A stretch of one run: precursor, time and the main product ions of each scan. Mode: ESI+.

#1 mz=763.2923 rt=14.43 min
m/z|Relative
761.6470|750
760.8047|737
745.2513|777
743.6563|684
710.0991|698
672.0882|842
653.2089|724
637.3176|698
628.2542|724
627.6812|737
625.6453|698
621.7521|816
587.2355|750
584.1797|698
565.1991|763
503.2791|737
492.7553|684
481.9962|737
444.1360|711
424.1879|711
392.1132|750
373.6795|842
373.0839|711
368.1878|671
319.6852|1000
287.1495|763
277.1333|763
276.1378|684
273.0878|737
267.1455|724
224.1275|724
183.1546|763
137.0423|684
136.0734|711
116.0696|684
109.0764|684

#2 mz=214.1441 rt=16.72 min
m/z|Relative
208.1115|403
201.0753|460
199.0671|427
197.0579|419
193.0893|331
190.9979|347
190.1497|347
189.1420|387
182.1229|468
173.1109|387
172.0816|484
171.9996|355
170.0646|452
169.0796|436
168.1253|1000
164.9858|371
161.0483|347
159.0785|339
154.1269|347
154.0479|379
152.0578|395
151.0224|403
149.0787|508
145.0974|347
136.0596|436
135.1126|339
133.1031|371
127.0679|355
125.1009|355
124.0334|339
122.0264|363
117.0719|347
115.0135|379
111.0771|323
102.0637|363
88.9507|508

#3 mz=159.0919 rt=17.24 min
m/z|Relative
159.0885|239
157.0784|222
154.9426|62
151.0541|517
149.0908|227
148.0728|267
146.0594|256
145.0302|239
144.0453|210
140.9642|290
138.0241|227
137.0237|261
128.1685|80
121.0224|170
118.0658|227
116.9471|273
116.0506|1000
114.0516|182
114.0325|301
106.9941|341

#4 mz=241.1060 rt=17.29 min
m/z|Relative
241.1020|1000
237.0867|309
229.1841|398
228.0717|326
219.0847|514
218.0964|293
217.0552|343
213.0603|282
212.0892|287
212.0602|298
205.0196|298
204.0670|365
199.0807|321
194.0912|276
192.0411|315
182.0883|332
177.0894|293
173.0275|276
171.0899|271
168.0833|260
168.0240|287
167.0357|293
165.0551|271
156.0934|293
152.0618|298
150.1248|287
149.0426|271
148.0611|315
146.0981|287
146.0621|265
145.1144|315
132.0677|309
121.0161|332
117.0497|348
105.0015|287
96.0620|321

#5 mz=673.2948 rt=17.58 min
m/z|Relative
673.2894|930
660.2342|118
650.3057|178
640.2894|158
591.6155|127
577.1855|164
563.1696|118
554.2148|120
553.3646|120
548.2031|452
531.1662|185
469.2855|178
469.2526|154
441.2211|131
436.2715|133
415.1947|122
369.1233|131
356.1385|133
347.1545|131
345.1769|234
344.1720|1000
343.1671|492
342.1784|116
332.1562|125
312.1441|176
303.1649|125
244.1256|120
229.0577|218
225.1115|154
223.1735|127
213.1387|120
192.0659|172
164.0985|129
146.0871|118
146.0639|143
113.8396|120

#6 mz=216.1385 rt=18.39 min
m/z|Relative
214.0867|880
210.0697|776
209.1169|851
207.0889|806
204.0839|702
203.0399|731
195.0507|821
194.1061|702
192.0107|851
189.0629|911
189.0356|761
186.1487|731
185.1220|761
185.0949|731
184.0711|776
180.0920|911
176.9703|761
174.1093|746
165.0933|866
164.0755|687
162.1360|731
161.0585|791
160.9865|702
160.0735|687
154.0654|1000
153.0502|731
150.0613|731
149.0813|806
142.0289|866
140.0595|836
139.9677|702
131.0026|702
128.0337|746
115.9667|806
94.0998|761
61.0772|687

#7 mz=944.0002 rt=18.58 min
m/z|Relative
943.9949|1000
941.4409|306
922.9246|288
868.3793|282
811.2253|412
800.3204|271
768.8864|300
745.7784|329
743.2556|271
706.9874|306
684.2120|288
679.3005|288
648.1360|294
640.5851|306
577.1558|294
570.1929|282
550.2761|271
550.1827|288
542.2547|282
537.1548|276
518.1184|276
471.6756|271
466.2114|506
440.1601|276
404.2105|406
399.1732|371
394.0569|276
384.1183|335
357.1764|312
320.0908|288
301.0858|265
250.0946|353
226.8597|306
222.0961|271
185.1650|359
180.1078|271

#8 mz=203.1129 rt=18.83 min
m/z|Relative
203.1151|1000
201.0701|341
200.0648|476
192.0826|373
191.0781|397
190.1035|373
189.0413|357
188.0366|421
187.0399|333
184.9681|349
183.0601|444
181.0596|389
179.0452|381
178.0408|365
173.0878|413
172.0821|325
171.0585|413
171.0377|325
166.9536|381
159.1216|508
158.0958|484
156.1085|500
154.0829|357
152.0460|357
149.1277|428
147.1191|357
146.1223|421
145.0727|421
135.0464|365
124.0714|341
120.0884|365
118.9450|460
116.0718|325
113.0180|397
107.0518|389
93.0536|317

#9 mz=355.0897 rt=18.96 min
m/z|Relative
353.1920|425
353.1421|316
353.0995|1000
352.1812|221
337.1100|154
335.2312|341
335.1937|193
326.0202|156
325.0683|212
308.7664|179
307.0532|232
304.0987|151
296.1587|173
293.2038|221
289.1853|165
283.1601|165
277.0576|151
273.1856|193
269.1418|148
267.1914|204
262.0774|151
253.1897|159
247.0539|187
241.0772|187
223.1525|162
200.0644|165
199.1481|246
195.9542|176
168.1063|156
155.1036|151
151.0763|170
133.0630|193
128.0742|154
127.0299|156
121.0616|151
110.0610|159

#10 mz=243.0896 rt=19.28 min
m/z|Relative
236.1994|565
236.0811|895
230.9270|565
229.0658|565
227.1025|588
222.0984|730
219.0810|518
218.9397|635
215.0937|683
213.0590|542
212.1005|612
210.0379|577
208.0692|918
195.0034|777
188.0018|647
187.1728|635
184.1654|635
182.0264|600
178.0272|612
176.0376|542
174.0278|1000
171.0295|588
170.0747|671
160.0129|647
159.0435|530
155.0590|565
153.0403|647
151.0347|647
140.0476|600
138.9673|565
136.0527|718
133.0818|553
132.0173|612
119.1052|530
118.0724|518
105.0279|588

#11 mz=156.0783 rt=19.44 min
m/z|Relative
152.9593|309
144.0958|109
142.9785|182
142.0338|336
135.9717|500
134.9789|373
134.9396|291
133.9796|1000
133.9558|364
133.9367|245
125.9812|382
124.9773|354
116.9754|218
115.9646|473
113.9627|409
110.9726|400
106.9893|436
106.9652|482
88.9584|354
73.9022|164

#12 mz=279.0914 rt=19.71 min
m/z|Relative
279.0930|1000
273.1331|193
272.0891|208
268.0925|224
267.1051|360
267.0446|189
265.0881|242
261.1794|246
261.1461|212
249.1398|314
248.0551|208
245.0754|292
242.0539|280
234.0895|208
233.0276|239
232.0980|224
231.0824|254
230.0517|235
227.0582|348
222.0489|208
219.1458|197
219.0465|261
216.0981|227
210.1561|197
207.0230|212
198.9551|186
185.0318|201
181.0539|205
180.0653|208
179.0661|193
169.0642|205
164.1417|235
145.0687|227

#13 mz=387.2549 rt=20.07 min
m/z|Relative
385.1365|667
383.8343|604
373.2651|496
372.2670|919
371.2451|1000
366.1082|504
358.1395|532
353.2342|829
348.0688|640
325.1915|487
318.0915|478
317.1063|496
315.1336|559
311.1329|514
304.7025|504
294.2319|504
291.2177|478
289.1211|504
285.0949|838
269.2169|522
262.1298|613
261.0645|631
255.0925|504
246.1110|496
237.9998|514
219.1753|496
218.1961|504
205.0252|522
196.0768|604
188.1181|865
174.0647|478
169.0978|622
168.0802|469
143.0854|514
139.0189|478
138.0927|937

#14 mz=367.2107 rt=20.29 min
m/z|Relative
367.2089|1000
365.1982|558
357.2329|288
355.1689|279
344.0969|242
342.1595|242
341.1610|307
326.1062|246
311.1607|242
308.2528|302
308.1097|242
304.1194|256
302.8723|265
297.0729|251
281.1667|274
275.1411|251
272.1086|260
261.1432|265
255.1417|256
252.0323|251
238.0886|265
237.0527|298
231.1779|274
226.0609|246
214.1178|256
201.1373|251
199.1414|335
195.1178|237
193.1004|242
185.1380|298
166.0321|242
148.0899|246
136.0828|251
105.0692|321
74.0714|237
48.9990|298

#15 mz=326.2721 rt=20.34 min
m/z|Relative
324.1595|518
321.8366|482
310.2776|491
309.1718|500
308.1532|482
304.0432|473
300.6756|1000
300.1345|518
295.0203|527
291.9477|473
291.1261|491
288.1143|536
287.8073|509
281.0402|518
276.0788|509
264.9599|634
260.9231|473
259.1147|518
255.9143|786
247.1508|741
242.0353|509
238.1286|554
237.9047|518
235.1860|491
219.1372|536
216.1303|581
209.1020|536
199.9716|473
189.0273|598
183.0500|491
164.0856|464
152.8878|509
148.0198|482
143.0854|759
110.9745|750
109.1008|696

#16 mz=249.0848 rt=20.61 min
m/z|Relative
238.1060|447
235.1403|482
234.1382|491
232.9774|597
230.1000|1000
230.0633|447
228.9974|465
228.1286|447
227.1086|404
225.0278|395
220.1036|421
218.0816|395
216.9203|456
213.1299|500
208.1375|386
206.1913|491
206.1513|438
201.0247|430
197.9915|500
196.9213|430
187.0469|395
183.9281|526
183.0365|482
182.0667|386
179.9053|395
178.9092|386
176.0589|474
172.0870|386
167.1564|553
164.0551|447
162.1125|438
154.0160|491
152.1070|395
147.0802|500
138.9837|395
137.9589|465

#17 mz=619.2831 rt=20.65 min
m/z|Relative
616.4565|675
616.3825|675
616.3015|504
616.1897|615
603.8162|453
598.3124|786
596.7473|461
576.2894|923
575.2923|496
571.9035|496
570.2119|530
523.2910|530
516.6258|453
487.6575|479
440.2018|479
434.0531|496
416.6781|461
405.2025|479
386.2802|547
379.0571|581
361.1784|496
330.1148|513
315.0803|487
306.1452|854
305.1382|1000
287.1437|795
284.1385|461
273.1196|513
252.1692|539
248.2740|504
207.1287|496
199.8449|461
192.0655|444
148.0809|803
143.0805|453
124.0866|590

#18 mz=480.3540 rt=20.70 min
m/z|Relative
480.3530|1000
478.2841|304
478.1754|248
463.3057|233
462.3406|622
458.2089|256
445.0923|211
444.3262|256
426.3102|222
415.7614|244
400.2387|204
379.2624|252
378.1287|219
373.2917|196
365.2371|200
348.0289|207
336.0081|222
325.0979|219
325.0692|215
294.2882|204
281.2100|211
273.2183|204
273.1443|193
248.0705|200
228.1194|204
222.0665|193
194.0825|200
190.0400|200
189.0354|196
165.0855|193
157.1184|237
147.1187|211
145.0950|204
133.0978|259
131.0696|226
129.0616|211

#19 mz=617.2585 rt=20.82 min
m/z|Relative
613.3215|496
606.4321|552
601.3063|589
599.2614|1000
583.2739|514
578.8375|496
551.7593|542
540.3089|710
531.2667|505
524.1182|496
508.4321|626
505.2358|486
499.4067|496
475.1753|580
474.1601|991
468.1015|496
460.0529|514
446.1662|523
429.2149|505
428.6507|617
348.2471|486
325.1259|486
301.7273|561
274.1059|486
267.1094|580
262.0735|570
254.2114|514
208.0307|477
201.0918|486
192.0845|477
186.0966|514
178.0825|496
177.1153|523
177.0518|477
168.1059|617
154.9324|486

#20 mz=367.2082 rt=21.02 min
m/z|Relative
367.2078|1000
365.1901|413
365.1449|320
351.2902|711
350.1499|253
349.1460|258
344.6833|227
334.9808|307
334.2788|284
334.0716|262
330.0875|236
329.1111|231
328.1090|240
321.2585|409
305.0179|222
303.1004|240
303.0243|222
290.1426|289
283.1471|253
269.1860|231
262.1285|244
249.1080|222
245.1320|249
223.0838|347
211.1543|240
211.1168|293
209.0992|240
197.0549|227
196.0959|236
191.0857|289
169.1001|355
157.1033|271
156.0608|293
137.0667|227
125.0541|253
114.0600|307

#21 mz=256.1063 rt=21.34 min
m/z|Relative
249.1270|250
247.1380|250
244.1373|245
243.0755|228
240.0870|250
239.0928|263
236.9362|263
235.1255|848
234.9445|286
229.1235|223
226.1186|1000
225.0752|237
217.1431|232
217.1153|544
217.0372|254
216.0774|263
214.1039|250
213.1093|219
208.1147|245
200.9540|232
200.0727|237
199.1036|228
196.0988|245
187.8942|250
184.0276|223
183.0740|237
175.0759|245
171.0320|241
169.0769|223
156.0769|228
154.0676|228
136.0526|263
123.0830|223
120.0292|241
117.0461|228
97.9713|241

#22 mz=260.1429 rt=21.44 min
m/z|Relative
257.9507|448
247.1287|432
240.1157|400
237.0312|456
236.0893|424
226.0997|448
225.1290|440
223.1226|448
220.0827|392
218.1577|480
218.1138|392
201.1221|408
200.0981|472
195.1060|456
192.1593|544
188.0988|464
187.1102|440
185.0433|408
177.0839|456
176.0112|456
175.0312|432
173.0873|424
171.0737|432
170.1076|456
170.0816|432
160.9701|464
158.0744|488
153.0525|1000
141.9174|392
133.1024|384
132.1086|392

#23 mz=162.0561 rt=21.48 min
m/z|Relative
149.0668|720
145.0784|579
144.0361|684
141.9956|720
137.0473|298
134.9464|614
134.0195|193
128.0563|772
124.0359|720
116.0481|1000
106.9625|298
103.9893|982
98.9601|509
89.0371|737

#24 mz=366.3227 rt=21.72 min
m/z|Relative
364.2910|667
356.0653|619
351.2137|726
349.1738|643
348.3512|631
347.3202|869
347.0868|655
339.6697|738
337.1276|690
333.9042|833
325.6714|678
325.1226|869
318.1687|667
316.9593|678
316.1467|607
305.8378|619
299.1185|893
298.0328|678
297.1821|619
286.1965|774
266.1258|738
261.1378|774
256.0410|607
253.1949|643
250.1037|607
235.1154|643
213.1575|619
203.1074|1000
200.0275|631
196.1097|655
193.9604|595
165.9781|655
160.1233|964
135.1194|678
127.0498|619
121.0709|678

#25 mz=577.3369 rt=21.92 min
m/z|Relative
577.3314|1000
575.3157|567
568.2243|399
567.4141|326
566.1501|354
559.3294|416
531.1531|298
511.2576|382
500.3013|292
496.2153|343
482.1232|320
476.8156|309
467.2940|292
445.2518|298
433.7467|348
395.2856|449
379.0688|292
372.1822|354
307.1158|332
305.1396|298
290.2072|376
287.1598|315
279.1265|292
272.1085|315
271.1483|287
267.1684|371
265.1895|315
253.1854|298
248.2992|354
218.1342|298
210.1214|292
197.1026|292
180.1025|287
155.0788|303
144.0982|292
123.1161|332

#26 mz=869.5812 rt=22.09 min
m/z|Relative
869.5714|268
866.4788|62
807.9039|61
744.7739|66
683.3799|67
678.3264|91
677.9484|62
676.9337|62
667.2171|66
529.2115|82
524.7018|73
504.3029|78
494.3855|60
491.3175|112
490.3171|290
489.3180|1000
487.3001|66
482.3313|71
453.2972|88
449.3195|70
447.2762|60
431.3239|80
410.3057|62
405.1701|100
404.2418|97
403.2411|177
401.1720|76
397.3239|76
395.2899|68
383.2477|75
379.3048|93
377.2830|112
333.1763|69
225.0722|60
168.1009|66
153.1262|61

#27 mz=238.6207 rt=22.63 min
m/z|Relative
237.1172|687
235.0885|347
227.1125|1000
226.0907|415
225.0755|347
224.1011|542
218.1143|424
217.0814|432
211.0940|415
206.0629|500
204.1094|475
200.0988|424
195.0451|466
194.0744|500
193.1033|449
192.0630|381
191.0860|356
187.0614|347
186.0918|619
186.0701|356
184.1736|331
184.0926|432
184.0171|415
183.1038|398
179.1114|339
177.0311|424
171.0972|441
170.0170|381
167.0870|466
154.0654|347
151.0397|407
144.0551|517
140.1395|381
131.0504|347
111.9697|331
105.0789|347

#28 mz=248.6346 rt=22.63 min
m/z|Relative
247.0977|321
243.1193|308
239.1187|724
237.0774|340
237.0345|321
231.0692|333
228.1166|353
227.1099|603
226.0820|385
221.1201|391
219.0760|340
218.1005|1000
211.1460|385
209.1015|609
208.1242|417
207.0402|314
201.0952|327
188.0526|372
187.1076|333
186.0999|333
184.2087|314
171.0504|372
154.0604|378
153.0649|442
147.0851|423
143.0759|410
142.0480|404
128.0562|397
118.0422|365
110.9725|321

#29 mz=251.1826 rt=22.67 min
m/z|Relative
251.1791|420
242.1680|287
241.1275|385
239.1210|584
238.7639|323
236.1178|308
235.1290|297
232.1221|297
230.9450|328
228.1072|302
227.1112|1000
221.1196|287
218.1064|856
216.9423|369
211.0302|282
209.0988|846
208.1215|359
203.0942|282
200.0874|379
196.1148|287
195.1393|308
195.0671|282
185.0567|328
176.0876|323
172.0842|308
171.1230|302
159.0534|308
156.0708|323
153.0573|292
143.0879|523
131.0849|451
124.0334|323
121.1012|405
117.0486|333
103.0281|287

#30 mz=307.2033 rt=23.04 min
m/z|Relative
300.1379|310
291.1429|283
290.1903|310
289.1877|598
283.1094|299
276.1613|321
276.0589|288
274.1461|337
273.2414|277
272.8636|337
272.0824|283
265.1961|375
265.1514|315
264.0995|332
263.0750|315
260.8395|315
259.0915|283
248.1990|337
247.1821|505
245.0109|342
241.1298|337
237.1630|310
236.1352|283
233.1351|277
231.1416|375
223.1316|364
214.1848|304
208.1144|310
205.1190|342
191.1904|277
182.1169|1000
161.1421|304
149.0545|315
134.0677|299
122.0960|380
50.9515|277

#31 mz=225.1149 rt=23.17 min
m/z|Relative
225.1170|551
222.2413|323
216.1271|441
215.0148|375
214.0595|390
207.0542|302
206.0968|397
204.0892|441
203.0396|353
202.9971|287
198.1143|331
195.0893|279
193.1196|287
193.0892|390
190.0564|419
185.1190|404
184.9675|1000
183.0417|302
179.0632|346
177.0097|316
176.0955|448
174.9838|441
165.0701|360
162.0338|323
161.1315|316
157.0834|287
156.9688|287
154.0725|360
153.0647|338
142.9758|360
142.0263|404
140.9856|375
140.0687|375
139.0000|404
137.0377|404
133.9225|279

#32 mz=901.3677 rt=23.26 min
m/z|Relative
901.3638|1000
899.7886|47
899.4557|42
897.3535|50
889.8376|52
843.5205|40
829.6714|41
737.4058|40
690.2263|45
617.7467|43
614.9921|46
544.1631|40
524.1911|40
499.1446|42
491.3289|50
470.6605|40
462.6539|40
447.3008|62
447.2663|110
445.1502|40
441.1695|43
431.3391|42
417.2743|41
406.1310|46
395.2374|40
391.2919|44
385.1874|70
385.1816|80
384.3047|41
380.2072|46
379.0991|42
375.2336|53
355.2628|85
245.0882|46
171.1930|50
157.0982|40

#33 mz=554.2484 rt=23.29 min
m/z|Relative
554.2462|1000
552.6940|106
552.3423|163
551.4092|142
551.3647|244
538.2496|94
537.2700|122
537.2358|230
536.2261|374
535.1926|117
511.3134|145
508.7910|96
507.1328|97
489.5335|108
482.3013|115
479.7588|94
469.2639|94
463.7581|113
452.3997|96
445.1545|96
433.7460|117
407.3662|106
389.2398|101
385.1823|104
361.1628|103
351.0879|99
350.0194|96
348.1507|101
284.1280|94
221.1751|96
180.0408|97
171.1566|113
169.0948|94
159.1159|142
156.1327|97
137.0562|159

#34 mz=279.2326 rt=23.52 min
m/z|Relative
277.2198|616
273.1922|581
265.1120|639
255.1704|779
253.1480|709
247.1258|570
241.1421|709
239.1976|570
236.7498|721
233.0887|651
231.0752|721
229.7924|1000
217.0989|570
213.0253|593
207.0344|570
206.1284|768
203.2325|686
203.1220|674
197.0915|674
194.1131|639
188.1125|628
188.0689|593
185.0434|581
181.0565|581
177.0513|604
176.0720|639
171.0894|709
153.0255|570
143.0816|837
136.9564|570
121.1539|697
120.0816|558
114.0623|558
109.9755|581
95.0899|639
82.9874|581

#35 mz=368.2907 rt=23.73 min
m/z|Relative
366.2983|589
361.2808|581
357.0865|464
353.1670|616
350.6641|616
348.1404|500
343.0891|902
334.3192|562
325.0721|669
323.2722|527
323.1328|616
318.6590|482
311.1869|661
310.1340|616
305.1364|473
297.9064|473
296.7475|554
285.1754|518
281.1412|509
280.0610|500
263.1209|491
261.1319|562
250.1451|473
207.1174|482
206.0542|464
187.9871|500
185.8151|509
174.0949|741
168.1785|581
162.0340|527
159.1154|643
157.1010|1000
157.0661|482
156.0809|536
145.0975|509
144.1004|491

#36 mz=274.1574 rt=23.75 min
m/z|Relative
272.0822|496
269.1808|400
263.1168|415
261.1445|385
257.9686|622
253.7351|519
253.1984|400
247.7887|430
241.9856|378
241.1666|378
241.1345|407
235.1095|570
234.9500|1000
233.0591|400
232.0777|467
229.0796|526
224.1366|370
216.9393|548
211.1458|667
210.2174|548
210.0867|400
204.0808|422
195.0921|370
193.0893|393
181.0805|378
176.0745|437
171.1153|444
165.0625|652
161.0155|370
148.0511|607
147.0480|755
137.0215|385
136.9354|385
135.1172|370
131.0799|393
126.0479|370

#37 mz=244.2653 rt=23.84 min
m/z|Relative
238.0396|887
233.1336|936
232.1161|726
231.1688|709
225.1380|678
224.1039|1000
224.0682|645
222.1288|693
222.1051|903
221.1224|822
221.0957|791
215.1141|984
209.1253|662
205.1190|855
200.0419|645
199.1261|742
199.0616|645
193.0645|855
185.0661|920
184.0331|613
168.0934|693
160.0255|838
152.1094|838
152.0603|774
135.0479|613
132.1064|629
126.9716|871
123.0787|903
104.0601|758
96.0443|774
95.1306|774

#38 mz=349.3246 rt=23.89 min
m/z|Relative
349.3239|1000
347.6804|353
344.6689|329
343.9863|329
339.6520|312
330.1488|329
329.0996|323
318.6855|376
310.2180|312
309.1341|388
305.1675|318
305.1426|318
303.6733|300
297.1175|341
293.0732|318
281.1168|353
274.0736|323
266.1587|318
256.1305|323
252.9929|318
249.1052|300
248.2429|329
246.1982|294
239.1103|341
237.1079|341
232.1282|359
229.1417|294
202.0901|335
193.1281|312
192.2062|312
187.0858|312
165.1903|388
156.0560|359
141.0731|329
94.0399|365
58.9148|294

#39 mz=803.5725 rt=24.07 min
m/z|Relative
803.5706|532
785.5242|67
431.2656|59
409.3063|78
399.1548|64
397.2888|85
397.2564|84
395.2726|116
393.2450|56
391.2815|74
378.2730|153
377.2680|771
375.2936|75
374.2813|334
373.2717|436
361.2673|53
360.2658|129
359.2608|589
356.2646|140
355.2641|466
342.2490|312
341.2459|1000
337.2476|79
329.2460|60
324.2377|112
323.2361|198
313.2507|54
297.2185|74
296.2475|80
289.2223|54
279.2094|83
247.1663|76
233.1510|62
199.1542|65
177.1315|96
161.1287|64

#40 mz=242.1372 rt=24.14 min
m/z|Relative
242.1334|1000
235.0882|271
226.1864|338
225.1558|205
224.1170|331
208.1745|245
198.1284|212
191.1105|344
188.1015|205
187.0993|311
178.0881|331
169.0950|238
157.0262|205
154.0800|205
135.1136|278
132.0515|245
107.0816|205

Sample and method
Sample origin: Mus musculus
Instrument: maXis
Material: feces
Dataset: Autism MIA mouse model 20140808
